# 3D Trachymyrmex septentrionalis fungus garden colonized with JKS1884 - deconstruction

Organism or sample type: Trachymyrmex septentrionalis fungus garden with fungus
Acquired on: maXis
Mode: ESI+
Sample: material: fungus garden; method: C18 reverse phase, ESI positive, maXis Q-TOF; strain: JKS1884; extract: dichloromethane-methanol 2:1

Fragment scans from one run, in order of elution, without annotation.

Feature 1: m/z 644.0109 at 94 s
ProductMz | Abund
----- | -----
266.9184 | 6
274.9391 | 11
329.9694 | 7
393.9694 | 9
455.9818 | 11
517.9958 | 10
538.0225 | 8
540.0120 | 14
562.0253 | 7
582.0244 | 20
602.0244 | 80
603.0190 | 11
617.9661 | 7
637.9595 | 10
638.0092 | 10
639.9731 | 15
641.0192 | 9
644.0108 | 100

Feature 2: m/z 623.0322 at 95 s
ProductMz | Abund
----- | -----
287.9465 | 4
289.9428 | 7
290.9276 | 4
331.9534 | 12
351.9593 | 8
393.9709 | 22
413.9751 | 14
415.9731 | 13
455.9869 | 19
457.9822 | 6
475.9935 | 23
477.9883 | 38
478.9856 | 5
540.0062 | 100
541.0082 | 12
558.0164 | 35
559.0177 | 4
623.0320 | 100

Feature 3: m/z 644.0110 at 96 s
ProductMz | Abund
----- | -----
144.9724 | 9
204.9783 | 8
365.0620 | 6
455.9797 | 7
456.9931 | 6
517.9833 | 10
518.0173 | 15
538.0287 | 7
541.9878 | 7
582.0201 | 18
602.0233 | 84
603.0295 | 22
617.9755 | 7
622.0201 | 7
637.9657 | 16
639.9304 | 12
639.9703 | 8
644.0130 | 100

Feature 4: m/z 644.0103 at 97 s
ProductMz | Abund
----- | -----
138.9938 | 6
212.9251 | 8
332.9407 | 6
393.9727 | 9
435.9488 | 8
455.9837 | 8
517.9997 | 8
522.0052 | 7
540.0098 | 8
577.9525 | 9
582.0264 | 30
601.9169 | 7
602.0248 | 100
603.0214 | 17
619.9653 | 12
637.9754 | 11
639.9661 | 11
644.0092 | 97

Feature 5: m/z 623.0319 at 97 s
ProductMz | Abund
----- | -----
125.9938 | 4
289.9428 | 6
290.9272 | 4
291.9388 | 4
331.9538 | 12
351.9587 | 8
393.9698 | 22
395.9661 | 4
413.9767 | 11
415.9715 | 13
455.9874 | 18
457.9849 | 7
475.9929 | 22
477.9896 | 35
540.0061 | 98
541.0084 | 10
558.0170 | 34
623.0325 | 100

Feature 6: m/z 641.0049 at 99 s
ProductMz | Abund
----- | -----
310.9870 | 4
455.9983 | 3
477.9826 | 4
538.0225 | 3
540.0062 | 9
582.0158 | 4
599.0615 | 4
602.0199 | 100
603.0244 | 11
604.0284 | 7
619.9675 | 3
641.0102 | 16

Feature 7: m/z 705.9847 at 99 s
ProductMz | Abund
----- | -----
311.0634 | 5
317.1081 | 6
339.1368 | 5
379.0290 | 6
393.9027 | 5
403.1846 | 5
403.9190 | 4
476.1512 | 6
573.2365 | 5
582.0039 | 8
602.0312 | 36
622.0408 | 13
623.0472 | 6
644.0107 | 100
645.0248 | 20
647.0387 | 4
685.9695 | 13
705.9856 | 65

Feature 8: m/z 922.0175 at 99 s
ProductMz | Abund
----- | -----
208.1039 | 8
321.9205 | 7
407.1003 | 7
594.8037 | 5
644.0073 | 10
808.9532 | 5
922.0128 | 100

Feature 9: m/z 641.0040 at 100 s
ProductMz | Abund
----- | -----
123.9996 | 4
162.9115 | 4
308.9777 | 3
318.9948 | 4
321.0012 | 3
331.0923 | 4
379.0627 | 4
480.5136 | 3
518.0129 | 7
540.0032 | 7
541.0129 | 4
550.0233 | 4
554.9393 | 3
582.0268 | 7
602.0263 | 100
603.0259 | 21
604.0211 | 5
618.9962 | 3

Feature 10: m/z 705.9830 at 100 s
ProductMz | Abund
----- | -----
367.1457 | 6
369.1846 | 6
411.9721 | 5
424.1404 | 6
431.1508 | 6
441.9956 | 5
518.0068 | 7
532.1732 | 5
582.0135 | 16
583.0272 | 8
602.0195 | 76
612.0878 | 5
643.1081 | 6
644.0109 | 100
645.0192 | 21
685.9850 | 5
686.9993 | 8
705.9793 | 74

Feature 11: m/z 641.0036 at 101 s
ProductMz | Abund
----- | -----
99.9924 | 3
202.1281 | 3
215.1185 | 4
248.9788 | 4
266.0346 | 4
340.0835 | 3
371.0156 | 3
375.1271 | 3
539.9854 | 5
566.8298 | 4
582.0157 | 5
601.1513 | 3
602.0248 | 100
602.9763 | 3
603.0269 | 18
631.0060 | 4
637.9808 | 6
638.9792 | 3

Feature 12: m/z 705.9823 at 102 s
ProductMz | Abund
----- | -----
190.0501 | 6
311.0244 | 6
413.2515 | 6
476.9824 | 5
501.4596 | 5
538.0217 | 5
582.0245 | 6
583.0059 | 5
602.0262 | 50
603.0262 | 9
644.0074 | 100
645.0139 | 26
657.9672 | 9
677.9660 | 6
685.9554 | 7
697.9566 | 7
703.9858 | 9
705.9818 | 49

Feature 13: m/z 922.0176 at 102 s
ProductMz | Abund
----- | -----
203.0447 | 6
290.9259 | 6
333.0756 | 7
358.0133 | 6
386.9326 | 7
442.9110 | 6
493.1235 | 6
624.6201 | 6
644.0031 | 7
922.0100 | 100

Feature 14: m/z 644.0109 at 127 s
ProductMz | Abund
----- | -----
125.9936 | 8
207.9665 | 6
222.9698 | 7
310.9864 | 10
352.0391 | 7
424.9969 | 7
455.9856 | 11
474.9405 | 7
517.9961 | 10
538.0068 | 7
539.9980 | 15
582.0125 | 7
583.0134 | 10
602.0245 | 100
603.0305 | 14
619.9540 | 7
641.0006 | 7
644.0165 | 91

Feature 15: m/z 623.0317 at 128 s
ProductMz | Abund
----- | -----
269.9355 | 4
287.9476 | 5
289.9438 | 7
331.9520 | 9
351.9616 | 7
353.9539 | 5
393.9709 | 20
413.9772 | 14
415.9733 | 12
455.9871 | 18
457.9833 | 6
475.9934 | 19
477.9884 | 38
478.9866 | 4
540.0064 | 97
541.0096 | 11
558.0170 | 33
623.0325 | 100

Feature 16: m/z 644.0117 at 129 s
ProductMz | Abund
----- | -----
206.9652 | 6
209.9809 | 6
244.9845 | 6
292.9160 | 6
293.1008 | 8
393.9598 | 6
455.9802 | 7
540.0027 | 7
562.0065 | 16
563.0187 | 7
582.0151 | 21
602.0238 | 72
603.0261 | 23
603.9636 | 6
622.0281 | 8
637.9916 | 13
640.9719 | 7
644.0137 | 100

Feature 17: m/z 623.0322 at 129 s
ProductMz | Abund
----- | -----
287.9474 | 4
289.9439 | 6
331.9529 | 11
351.9598 | 9
353.9578 | 5
373.9651 | 4
393.9697 | 22
413.9775 | 16
415.9714 | 12
455.9867 | 20
457.9824 | 5
475.9950 | 22
477.9889 | 40
478.9890 | 4
540.0057 | 100
541.0071 | 11
558.0175 | 32
623.0327 | 96

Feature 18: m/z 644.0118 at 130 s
ProductMz | Abund
----- | -----
125.9932 | 6
175.0137 | 6
254.9263 | 7
300.9315 | 6
337.2108 | 7
393.9723 | 15
478.9615 | 6
542.0052 | 6
562.0140 | 8
582.0292 | 12
602.0188 | 100
603.0253 | 24
604.0312 | 6
621.9966 | 8
637.9778 | 6
639.9681 | 8
641.0029 | 11
644.0146 | 99

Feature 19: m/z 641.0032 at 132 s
ProductMz | Abund
----- | -----
180.0875 | 4
248.9832 | 4
337.1978 | 4
343.0272 | 5
394.9635 | 5
437.1149 | 4
440.0657 | 4
455.9766 | 13
497.1443 | 4
518.0173 | 10
518.8418 | 4
540.0018 | 8
567.9315 | 4
582.0226 | 10
602.0228 | 100
603.0263 | 36
635.9970 | 4
641.0073 | 23

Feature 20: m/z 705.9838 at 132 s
ProductMz | Abund
----- | -----
272.9925 | 5
358.1632 | 6
471.0044 | 4
517.9875 | 9
533.9153 | 6
545.9944 | 5
582.0209 | 9
602.0204 | 44
603.0446 | 8
622.0271 | 6
623.0545 | 4
644.0075 | 100
645.0066 | 14
669.2559 | 6
685.9855 | 5
705.9833 | 52

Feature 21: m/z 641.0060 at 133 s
ProductMz | Abund
----- | -----
225.9515 | 5
290.9406 | 4
319.9416 | 5
319.9769 | 5
337.1981 | 5
457.0024 | 5
479.9694 | 5
503.0394 | 5
515.1806 | 6
518.0032 | 8
519.9843 | 5
540.0107 | 6
562.0125 | 6
602.0264 | 100
603.0335 | 14
604.0269 | 9
622.0534 | 7
641.0012 | 8

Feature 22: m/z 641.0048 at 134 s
ProductMz | Abund
----- | -----
261.0348 | 8
269.9875 | 6
274.9478 | 6
315.0768 | 7
351.9547 | 11
445.2200 | 6
455.9854 | 9
470.7394 | 6
498.0134 | 6
520.0223 | 7
540.0026 | 10
542.1687 | 6
582.0223 | 7
602.0237 | 100
603.0223 | 29
622.0335 | 11
637.9728 | 9
638.0920 | 7

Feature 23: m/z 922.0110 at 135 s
ProductMz | Abund
----- | -----
126.0550 | 6
211.0884 | 4
264.0204 | 4
301.0465 | 6
301.0772 | 16
321.0750 | 4
491.5483 | 5
567.4565 | 4
576.5546 | 4
593.9703 | 4
600.1823 | 4
614.3662 | 4
644.0129 | 4
707.0194 | 4
922.0092 | 100

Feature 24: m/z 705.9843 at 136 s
ProductMz | Abund
----- | -----
109.0345 | 5
205.0805 | 5
213.1222 | 5
215.0778 | 4
267.9449 | 5
282.0394 | 5
316.1679 | 6
317.1166 | 5
369.1432 | 4
469.0549 | 5
582.0097 | 11
602.0199 | 37
603.0383 | 9
643.8892 | 5
644.0165 | 100
645.0244 | 7
703.4360 | 5
705.9904 | 40

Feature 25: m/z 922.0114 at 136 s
ProductMz | Abund
----- | -----
257.0538 | 7
281.1073 | 6
296.9787 | 7
297.1671 | 5
299.0770 | 7
301.0739 | 66
302.0823 | 15
303.0661 | 6
305.0337 | 6
325.2302 | 5
393.9708 | 5
458.0742 | 5
488.9925 | 6
544.1277 | 6
622.0143 | 11
689.0140 | 7
790.9953 | 6
922.0154 | 100

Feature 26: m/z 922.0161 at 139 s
ProductMz | Abund
----- | -----
181.0607 | 3
260.0586 | 3
301.0727 | 100
302.0765 | 4
303.0702 | 4
303.1279 | 4
304.0853 | 4
319.0766 | 3
339.0363 | 3
343.0374 | 4
383.8332 | 4
431.0776 | 4
592.9075 | 3
644.0029 | 5
646.0165 | 3
922.0155 | 71

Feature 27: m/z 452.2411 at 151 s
ProductMz | Abund
----- | -----
190.0859 | 12
192.1021 | 100
193.1047 | 15

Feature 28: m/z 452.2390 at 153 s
ProductMz | Abund
----- | -----
116.0724 | 4
130.0690 | 4
132.0805 | 3
190.0805 | 14
192.1026 | 100
193.1036 | 16
235.0336 | 3
242.1241 | 3
286.1043 | 4
306.0973 | 3
341.2247 | 3
359.2415 | 4
370.0930 | 4
373.1239 | 3
443.1937 | 3

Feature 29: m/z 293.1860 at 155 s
ProductMz | Abund
----- | -----
102.0931 | 26
109.0695 | 4
120.0832 | 6
123.1164 | 29
125.0972 | 3
145.0492 | 22
184.0933 | 5
193.1415 | 11
202.1087 | 100
203.1126 | 11
228.1249 | 3
291.1562 | 3

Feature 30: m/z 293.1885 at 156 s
ProductMz | Abund
----- | -----
102.0929 | 37
123.1184 | 27
145.0502 | 15
193.1388 | 6
202.1069 | 100
203.1108 | 9
204.1093 | 3

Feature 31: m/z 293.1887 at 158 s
ProductMz | Abund
----- | -----
95.0503 | 4
95.0873 | 9
101.0250 | 8
102.0933 | 49
103.0978 | 12
117.0667 | 4
123.1197 | 32
124.1195 | 5
128.1117 | 7
129.1075 | 4
144.0805 | 4
184.1009 | 5
193.1384 | 15
200.0972 | 4
202.0585 | 6
202.1080 | 100
203.1131 | 12
228.1227 | 7

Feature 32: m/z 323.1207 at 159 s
ProductMz | Abund
----- | -----
100.0374 | 6
137.0667 | 6
137.0910 | 10
147.1203 | 7
160.0310 | 6
163.0243 | 7
177.0683 | 6
178.0501 | 100
179.0594 | 10
185.1017 | 7
191.0823 | 13
197.0995 | 6
206.0419 | 6
210.0363 | 9
230.8751 | 7
237.1372 | 8
288.0319 | 6
323.1241 | 22

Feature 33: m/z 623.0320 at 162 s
ProductMz | Abund
----- | -----
289.9413 | 8
331.9525 | 12
333.9466 | 4
351.9581 | 10
353.9548 | 6
373.9653 | 4
393.9696 | 24
395.9648 | 5
413.9760 | 16
415.9716 | 16
455.9878 | 20
457.9832 | 6
475.9928 | 25
477.9884 | 42
540.0059 | 100
541.0084 | 12
558.0161 | 35
623.0314 | 87

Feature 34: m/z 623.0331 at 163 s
ProductMz | Abund
----- | -----
289.9453 | 7
290.9272 | 4
329.9582 | 5
331.9531 | 14
351.9603 | 8
353.9556 | 5
393.9704 | 23
413.9762 | 15
415.9723 | 15
455.9865 | 23
457.9835 | 6
475.9938 | 24
477.9893 | 41
540.0060 | 100
541.0083 | 12
558.0168 | 32
559.0166 | 4
623.0319 | 91

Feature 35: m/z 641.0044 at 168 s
ProductMz | Abund
----- | -----
213.1203 | 21
283.1688 | 6
294.1816 | 5
310.1698 | 6
318.9848 | 5
326.2134 | 6
334.1548 | 5
357.0989 | 6
393.9583 | 6
518.0118 | 6
562.0214 | 7
564.2490 | 5
582.0155 | 6
582.0526 | 6
582.9880 | 6
602.0215 | 100
603.0322 | 10
622.0393 | 6

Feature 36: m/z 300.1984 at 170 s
ProductMz | Abund
----- | -----
99.0472 | 8
102.0949 | 16
115.0375 | 11
123.1183 | 33
126.0508 | 9
144.1022 | 63
145.0523 | 36
159.0643 | 24
202.1061 | 83
213.1224 | 8
216.1234 | 100
217.1225 | 14
227.1359 | 14
228.1460 | 7
245.1101 | 8
245.1515 | 19
257.2401 | 8
285.1784 | 9

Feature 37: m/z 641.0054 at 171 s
ProductMz | Abund
----- | -----
138.0590 | 5
182.0991 | 5
199.1197 | 4
209.1161 | 5
213.1246 | 29
236.1104 | 5
290.0050 | 4
359.1594 | 5
395.2087 | 5
455.9923 | 6
582.0151 | 5
601.9652 | 7
602.0232 | 100
603.0196 | 10
604.0292 | 6
622.0358 | 9
639.2945 | 5
640.9969 | 15

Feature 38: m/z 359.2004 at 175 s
ProductMz | Abund
----- | -----
110.0727 | 19
116.0707 | 30
130.0845 | 19
166.0627 | 75
201.1226 | 14
205.1436 | 14
213.1219 | 43
220.1103 | 29
221.1393 | 12
223.1559 | 10
233.1373 | 52
251.1499 | 19
261.1344 | 50
263.1406 | 10
267.1453 | 44
279.1440 | 35
295.1407 | 100
296.1458 | 16

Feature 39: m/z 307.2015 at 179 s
ProductMz | Abund
----- | -----
114.1299 | 100
115.1335 | 23
125.0620 | 5
129.0676 | 5
145.0459 | 6
146.0650 | 5
183.1906 | 6
190.1220 | 6
212.1074 | 5
212.1281 | 7
213.1907 | 5
216.1222 | 6
217.0444 | 6
219.1396 | 6
239.0739 | 5
258.0774 | 5
259.1927 | 5
268.1228 | 7

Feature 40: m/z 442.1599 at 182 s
ProductMz | Abund
----- | -----
130.0628 | 8
153.0937 | 8
166.0512 | 100
167.0566 | 10
186.0922 | 49
187.1013 | 9
198.0915 | 5
204.0647 | 23
211.1256 | 8
213.1236 | 6
225.1554 | 5
231.0169 | 6
231.1153 | 6
247.0516 | 6
249.0872 | 6
305.1944 | 8
327.1279 | 11
358.1794 | 10

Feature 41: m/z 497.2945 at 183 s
ProductMz | Abund
----- | -----
116.0724 | 16
132.0823 | 5
144.1016 | 31
145.1067 | 10
164.1058 | 5
178.0605 | 13
178.0874 | 8
192.0680 | 5
213.1238 | 100
214.1092 | 6
214.1301 | 10
231.0177 | 10
232.0181 | 5
234.0602 | 6
269.0758 | 16
279.1132 | 8
307.1835 | 6
361.1500 | 5

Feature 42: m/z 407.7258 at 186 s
ProductMz | Abund
----- | -----
152.1074 | 27
153.1141 | 3
166.0504 | 100
167.0544 | 12
204.0643 | 10
213.1250 | 4
232.0613 | 7
249.0845 | 11
277.0816 | 10
295.1410 | 3
317.1542 | 4
345.1449 | 12
346.1478 | 4
376.1965 | 6

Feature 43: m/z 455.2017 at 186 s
ProductMz | Abund
----- | -----
105.0727 | 3
120.0798 | 5
130.0644 | 3
132.0812 | 57
133.0852 | 6
178.0867 | 100
179.0911 | 9
250.1094 | 3
278.1026 | 16
296.1125 | 74
297.1141 | 10

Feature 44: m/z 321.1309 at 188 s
ProductMz | Abund
----- | -----
107.0896 | 5
114.1285 | 4
144.0830 | 8
157.1020 | 4
159.0955 | 5
165.0732 | 4
178.0502 | 7
185.0679 | 5
200.0996 | 4
202.1125 | 7
206.0900 | 5
237.1220 | 6
243.0533 | 6
259.0610 | 6
281.1496 | 7
303.1078 | 5
304.1255 | 4
321.1296 | 100

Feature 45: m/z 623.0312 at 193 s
ProductMz | Abund
----- | -----
125.9923 | 4
269.9380 | 4
289.9423 | 7
331.9545 | 12
351.9599 | 10
353.9554 | 6
393.9703 | 25
413.9771 | 15
415.9737 | 13
455.9856 | 21
457.9819 | 6
475.9928 | 26
477.9896 | 40
478.9881 | 6
540.0060 | 98
541.0088 | 14
558.0148 | 32
623.0316 | 100

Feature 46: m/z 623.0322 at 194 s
ProductMz | Abund
----- | -----
287.9479 | 4
289.9432 | 8
291.9364 | 5
331.9546 | 13
351.9591 | 9
353.9559 | 5
393.9706 | 25
395.9641 | 4
413.9764 | 16
415.9718 | 14
455.9866 | 20
457.9820 | 6
475.9929 | 24
477.9890 | 43
540.0057 | 100
541.0099 | 12
558.0169 | 36
623.0317 | 99

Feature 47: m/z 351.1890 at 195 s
ProductMz | Abund
----- | -----
158.1177 | 13
192.0658 | 100
193.0675 | 10
234.1119 | 14

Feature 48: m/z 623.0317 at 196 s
ProductMz | Abund
----- | -----
289.9425 | 9
329.9590 | 5
331.9534 | 12
333.9487 | 5
351.9597 | 9
353.9557 | 5
373.9632 | 5
393.9695 | 25
413.9773 | 15
415.9713 | 15
455.9858 | 20
457.9825 | 7
475.9921 | 23
477.9881 | 38
540.0060 | 100
541.0114 | 11
558.0152 | 32
623.0319 | 96

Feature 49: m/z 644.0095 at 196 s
ProductMz | Abund
----- | -----
217.0540 | 8
280.1313 | 20
291.1607 | 12
310.1784 | 7
540.2757 | 30
541.2859 | 19
582.0212 | 14
597.3024 | 44
598.3022 | 15
599.3155 | 11
602.0214 | 77
603.0246 | 12
622.0068 | 7
639.9805 | 8
641.3261 | 100
641.4023 | 8
642.3234 | 47
644.0162 | 43

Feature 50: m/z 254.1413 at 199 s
ProductMz | Abund
----- | -----
154.0667 | 18
155.0721 | 8
167.0740 | 18
168.0818 | 20
183.0758 | 9
184.1000 | 15
194.0964 | 7
195.0930 | 6
195.1102 | 8
197.1100 | 9
202.1084 | 7
211.1255 | 10
212.1035 | 10
221.1049 | 20
225.1137 | 8
236.1259 | 12
239.1183 | 15
254.1413 | 100

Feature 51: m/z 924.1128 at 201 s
ProductMz | Abund
----- | -----
140.0717 | 3
164.0247 | 4
230.0634 | 5
244.0555 | 3
250.1094 | 7
271.1483 | 3
272.0472 | 6
285.0781 | 25
287.0718 | 11
293.1167 | 3
303.0882 | 100
304.0954 | 20
305.0894 | 31
306.0855 | 4
622.0275 | 33
922.0056 | 23

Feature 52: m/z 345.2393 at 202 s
ProductMz | Abund
----- | -----
114.1292 | 100
115.1319 | 9
120.0812 | 18
175.1192 | 20
185.1043 | 8
233.1649 | 33
234.1702 | 6
261.1601 | 7
271.1786 | 8
288.2032 | 10

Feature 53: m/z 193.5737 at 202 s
ProductMz | Abund
----- | -----
105.0708 | 10
107.0515 | 19
120.0451 | 8
126.9739 | 6
133.0665 | 9
135.0434 | 9
145.0343 | 14
154.0368 | 40
155.0474 | 8
159.1160 | 8
164.0543 | 6
173.0600 | 35
182.0667 | 100
186.0109 | 6
192.0591 | 6

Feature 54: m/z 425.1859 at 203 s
ProductMz | Abund
----- | -----
262.0851 | 9
271.0904 | 12
271.1443 | 3
290.1174 | 100
291.1209 | 8
299.1230 | 72
300.1248 | 6
396.6516 | 3
425.1859 | 40

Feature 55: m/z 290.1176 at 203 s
ProductMz | Abund
----- | -----
233.0483 | 42
234.0518 | 7
235.0464 | 6
236.0558 | 100
242.0529 | 75
243.0587 | 14
254.0647 | 5
262.0847 | 46
271.0893 | 57
282.0970 | 8
290.1173 | 62

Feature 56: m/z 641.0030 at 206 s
ProductMz | Abund
----- | -----
110.0741 | 6
113.1081 | 7
163.0799 | 8
263.1059 | 7
277.1799 | 9
293.1266 | 14
331.2159 | 7
354.1069 | 6
357.1920 | 8
383.1818 | 6
455.9818 | 7
461.0212 | 7
490.2004 | 6
582.0185 | 12
602.0263 | 100
603.0226 | 17
637.9809 | 9
640.9996 | 11

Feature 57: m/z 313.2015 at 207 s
ProductMz | Abund
----- | -----
100.1140 | 89
146.1185 | 100
147.1209 | 10
160.1111 | 10
172.0407 | 9
173.1308 | 7
178.1587 | 13
188.1435 | 21
190.0487 | 17
200.1421 | 15
201.1489 | 8
206.1566 | 6
226.0844 | 14
228.1389 | 8
244.0977 | 8
254.1185 | 17
291.1125 | 14
309.1225 | 45

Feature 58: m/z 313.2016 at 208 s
ProductMz | Abund
----- | -----
96.0812 | 7
100.1135 | 82
146.1178 | 100
147.1226 | 12
160.1105 | 12
172.0391 | 16
178.1599 | 12
188.1435 | 14
189.0968 | 9
190.0498 | 11
198.0992 | 8
200.1435 | 21
213.0726 | 8
226.0851 | 8
228.1380 | 10
254.1183 | 13
291.1112 | 10
309.1239 | 37

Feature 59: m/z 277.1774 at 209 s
ProductMz | Abund
----- | -----
95.0916 | 4
123.0491 | 4
129.0720 | 4
145.0494 | 3
147.1184 | 3
148.0427 | 3
157.0978 | 3
161.1318 | 3
166.0502 | 40
178.0502 | 47
180.0923 | 3
181.1308 | 3
191.0802 | 5
201.0990 | 3
202.1123 | 3
215.0518 | 3
234.1160 | 29
277.1770 | 100

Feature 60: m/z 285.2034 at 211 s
ProductMz | Abund
----- | -----
95.0872 | 5
99.0475 | 6
105.0723 | 4
133.1046 | 9
145.0499 | 9
145.0994 | 5
175.1593 | 4
185.1397 | 4
190.0767 | 4
202.1042 | 12
203.0546 | 4
210.0934 | 4
216.1076 | 15
233.0536 | 3
235.1252 | 4
250.8963 | 3
267.0873 | 3
285.2041 | 100

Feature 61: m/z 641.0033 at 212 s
ProductMz | Abund
----- | -----
105.0731 | 14
200.0964 | 10
213.1286 | 23
285.1376 | 10
285.2031 | 12
303.1137 | 12
363.2303 | 11
369.2470 | 10
386.2029 | 16
387.1943 | 10
389.2015 | 10
562.0123 | 11
602.0244 | 100
603.0308 | 25
604.0183 | 12
622.0386 | 13
623.0367 | 11
640.9977 | 22

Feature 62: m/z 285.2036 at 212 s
ProductMz | Abund
----- | -----
101.0285 | 7
112.0742 | 13
121.0668 | 7
123.1193 | 18
145.0509 | 7
147.1153 | 7
159.0927 | 7
167.0660 | 16
169.1041 | 8
172.0423 | 6
173.0963 | 10
185.0729 | 30
202.1078 | 45
213.0665 | 23
221.1506 | 8
224.0731 | 7
238.0972 | 6
285.2021 | 100

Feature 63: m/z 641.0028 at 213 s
ProductMz | Abund
----- | -----
207.0853 | 9
213.1232 | 13
234.1163 | 42
280.1151 | 29
281.1183 | 9
302.1015 | 23
360.1791 | 10
363.1778 | 8
377.1672 | 8
387.1857 | 9
598.1722 | 9
602.0232 | 100
603.0206 | 18
604.0171 | 8
614.3140 | 8
615.1866 | 8
619.1696 | 9
622.0528 | 9

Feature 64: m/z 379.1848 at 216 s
ProductMz | Abund
----- | -----
166.0516 | 14
178.0507 | 28
220.0962 | 100
221.1018 | 12
234.1139 | 35
235.1147 | 7

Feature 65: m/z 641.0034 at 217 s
ProductMz | Abund
----- | -----
116.0664 | 7
213.1245 | 98
293.0865 | 7
299.1820 | 10
329.0922 | 7
358.0634 | 7
358.1791 | 7
381.1921 | 7
433.1046 | 7
435.2069 | 7
481.1836 | 7
512.1902 | 7
540.0034 | 9
562.0117 | 8
566.3207 | 8
602.0227 | 100
603.0417 | 12
604.0242 | 9

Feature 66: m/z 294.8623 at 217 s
ProductMz | Abund
----- | -----
95.0519 | 10
102.0927 | 22
123.1197 | 13
145.0519 | 24
171.1155 | 12
185.1336 | 22
193.0832 | 13
202.1087 | 100
209.1320 | 10
216.1236 | 31
223.0925 | 13
228.0983 | 19
237.1475 | 11
245.1535 | 16
259.0829 | 10
273.0424 | 14
293.1310 | 23
293.1704 | 23

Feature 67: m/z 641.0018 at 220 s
ProductMz | Abund
----- | -----
132.0931 | 12
133.1004 | 15
144.9386 | 13
213.1243 | 100
216.1486 | 21
284.1918 | 11
289.1176 | 15
363.1117 | 21
437.9478 | 13
438.1530 | 11
446.0961 | 14
540.0063 | 12
566.3234 | 24
602.0251 | 87
603.0299 | 34
604.0327 | 14
622.0259 | 13
641.0020 | 23

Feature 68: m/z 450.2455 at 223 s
ProductMz | Abund
----- | -----
109.0721 | 5
120.0833 | 9
123.1193 | 7
125.0035 | 6
147.0484 | 8
165.1115 | 5
174.1209 | 5
179.9922 | 7
259.0845 | 6
265.1606 | 5
276.0851 | 6
360.2427 | 7
391.2088 | 8
432.2339 | 43
433.2449 | 15
434.2409 | 6
435.2469 | 6
450.2444 | 100

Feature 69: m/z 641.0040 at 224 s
ProductMz | Abund
----- | -----
112.1151 | 11
149.0962 | 9
213.1229 | 13
230.1389 | 9
264.1647 | 8
273.1193 | 8
277.1873 | 13
289.1246 | 10
317.1349 | 8
377.2411 | 13
450.2374 | 10
517.9950 | 13
531.2054 | 8
540.0012 | 15
582.0120 | 12
602.0236 | 100
603.0273 | 18
640.9991 | 12

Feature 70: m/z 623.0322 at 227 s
ProductMz | Abund
----- | -----
289.9432 | 6
331.9546 | 12
333.9489 | 5
351.9599 | 8
353.9557 | 5
373.9641 | 5
393.9695 | 23
413.9771 | 15
415.9725 | 14
455.9865 | 18
457.9845 | 6
475.9932 | 24
477.9888 | 37
540.0057 | 100
541.0092 | 12
558.0165 | 32
559.0190 | 5
623.0307 | 88

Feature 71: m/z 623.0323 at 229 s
ProductMz | Abund
----- | -----
287.9471 | 5
289.9427 | 7
331.9533 | 11
351.9598 | 9
353.9532 | 5
393.9703 | 23
395.9629 | 4
413.9766 | 17
415.9732 | 15
455.9872 | 21
457.9825 | 6
475.9929 | 23
477.9889 | 41
478.9887 | 4
540.0056 | 99
541.0090 | 13
558.0163 | 38
623.0325 | 100

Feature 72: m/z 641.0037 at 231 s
ProductMz | Abund
----- | -----
158.0861 | 7
213.1291 | 7
253.0471 | 8
277.0182 | 8
293.1795 | 8
331.1393 | 11
391.2119 | 7
394.2416 | 7
409.0755 | 7
427.1706 | 7
546.1984 | 7
582.0289 | 13
599.9478 | 8
602.0281 | 100
603.0323 | 24
623.0493 | 7
638.9591 | 7
640.9980 | 19

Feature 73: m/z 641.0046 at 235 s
ProductMz | Abund
----- | -----
110.0754 | 7
228.1140 | 7
259.1430 | 7
289.9572 | 7
373.1928 | 9
380.1352 | 7
395.1451 | 7
455.9990 | 9
457.9854 | 6
540.0109 | 19
547.1802 | 7
562.0146 | 7
601.9557 | 10
602.0273 | 100
603.0226 | 17
619.0015 | 7
637.9688 | 10
641.0079 | 15

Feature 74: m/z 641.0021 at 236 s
ProductMz | Abund
----- | -----
147.0447 | 10
179.1433 | 8
213.1262 | 11
216.0910 | 7
231.0544 | 7
234.1222 | 10
282.1487 | 7
308.2142 | 7
326.0511 | 9
331.0184 | 7
371.1756 | 9
524.1370 | 8
580.2111 | 7
602.0235 | 100
603.0349 | 29
604.0311 | 7
622.0250 | 7
640.9999 | 17
